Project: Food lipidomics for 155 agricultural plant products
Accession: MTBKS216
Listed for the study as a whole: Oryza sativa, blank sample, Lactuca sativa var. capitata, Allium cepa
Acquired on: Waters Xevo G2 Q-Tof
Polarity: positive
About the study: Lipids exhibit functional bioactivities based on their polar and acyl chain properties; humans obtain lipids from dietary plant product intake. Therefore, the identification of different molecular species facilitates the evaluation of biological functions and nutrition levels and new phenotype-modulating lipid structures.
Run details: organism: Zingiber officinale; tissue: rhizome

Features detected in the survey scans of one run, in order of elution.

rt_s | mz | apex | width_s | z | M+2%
441 | 1171.836 | 4.2e2 | 3 | - | -
441 | 909.729 | 3.7e2 | 3 | - | -
441 | 983.752 | 3.6e2 | 3 | - | -
442 | 1470.022 | 8.3e2 | 3 | - | -
442 | 1033.781 | 5.0e2 | 5 | - | -
442 | 1026.856 | 5.0e2 | 4 | - | -
442 | 752.678 | 3.4e2 | 5 | - | -
442 | 871.572 | 3.4e2 | 5 | - | -
442 | 301.207 | 3.4e2 | 4 | - | -
442 | 1133.857 | 3.3e2 | 3 | - | -
442 | 1017.795 | 1.7e3 | 4 | 1 | -
442 | 391.292 | 9.8e2 | 4 | - | -
442 | 1154.880 | 8.8e2 | 3 | - | -
442 | 981.704 | 6.4e2 | 5 | - | -
442 | 1132.900 | 5.6e2 | 5 | 1 | -
442 | 338.340 | 4.7e2 | 7 | - | -
442 | 1082.885 | 4.3e2 | 3 | - | -
442 | 1053.877 | 3.8e2 | 3 | - | -
442 | 688.492 | 3.7e2 | 8 | - | -
443 | 1153.883 | 7.5e2 | 5 | - | -
443 | 866.729 | 6.8e2 | 5 | - | -
443 | 1419.022 | 5.9e2 | 8 | 1 | 39
443 | 1467.025 | 5.1e2 | 8 | - | -
443 | 1095.811 | 4.4e2 | 5 | - | -
444 | 644.596 | 1.8e3 | 4 | 1 | -
444 | 659.618 | 9.0e2 | 6 | - | -
444 | 687.619 | 5.9e2 | 4 | - | -
444 | 914.782 | 5.3e2 | 7 | - | -
444 | 900.747 | 4.4e2 | 7 | - | -
444 | 142.122 | 3.6e2 | 4 | - | -
444 | 1187.930 | 1.1e3 | 6 | - | -
444 | 686.605 | 9.4e2 | 6 | - | -
444 | 732.645 | 8.6e2 | 5 | - | -
444 | 1107.871 | 7.5e2 | 3 | - | -
444 | 1080.848 | 5.2e2 | 7 | - | -
444 | 1199.919 | 5.0e2 | 8 | - | -
444 | 673.595 | 4.6e2 | 4 | - | -
444 | 746.672 | 4.2e2 | 4 | - | -
445 | 817.725 | 7.6e2 | 4 | - | -
445 | 716.514 | 6.5e2 | 5 | - | -
